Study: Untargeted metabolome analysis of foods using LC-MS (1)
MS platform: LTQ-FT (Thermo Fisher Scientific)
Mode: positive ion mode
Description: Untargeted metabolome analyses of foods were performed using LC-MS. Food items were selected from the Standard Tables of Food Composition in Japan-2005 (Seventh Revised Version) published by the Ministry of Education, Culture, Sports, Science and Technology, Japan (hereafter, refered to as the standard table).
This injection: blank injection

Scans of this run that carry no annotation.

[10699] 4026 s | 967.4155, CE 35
340.7299 40
601.4669 83
765.4556 40
892.8389 21
948.5336 100

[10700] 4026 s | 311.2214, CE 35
225.2306 3
237.1936 4
240.9907 4
275.0945 3
293.2998 100

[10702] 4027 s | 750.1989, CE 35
307.3095 9
403.9443 38
413.0964 19
702.5903 100
706.2883 31
721.0314 18
732.0488 100

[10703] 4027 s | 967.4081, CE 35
285.3230 29
359.3905 37
443.2390 27
574.7881 71
695.0878 50
949.3364 30
949.9670 24
951.6846 100

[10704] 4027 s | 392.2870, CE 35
148.9699 100
150.0737 40
256.8247 16
261.1963 25
272.9135 18
278.7767 25
279.9514 71
291.9123 14
343.0190 30
357.1851 36

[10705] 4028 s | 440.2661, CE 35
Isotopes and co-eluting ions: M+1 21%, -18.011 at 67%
256.0101 27
259.2785 100
269.2511 27
296.8278 23
322.3576 49
325.0821 34
348.2486 41
405.0892 92
408.9938 88
422.0199 41

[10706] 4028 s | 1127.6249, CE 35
507.5060 23
794.5428 28
1023.5890 100

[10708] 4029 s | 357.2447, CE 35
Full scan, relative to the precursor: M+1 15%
321.1953 9
339.2959 100

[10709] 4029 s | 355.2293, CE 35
157.0594 4
313.7770 40
331.8228 5
337.2930 100
338.3842 4

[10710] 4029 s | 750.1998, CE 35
383.2114 73
489.4758 12
497.4257 55
631.7570 66
669.2960 24
704.8258 69
714.2679 69
716.7451 40
729.5084 71
732.3528 100

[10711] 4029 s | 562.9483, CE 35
289.9310 33
306.9983 30
434.9265 47
508.3072 45
518.8041 38
519.7944 59
525.8958 43
544.2961 100
545.1330 77
553.7270 86

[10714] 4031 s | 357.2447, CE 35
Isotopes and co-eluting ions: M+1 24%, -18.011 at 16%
321.1683 11
339.2429 100
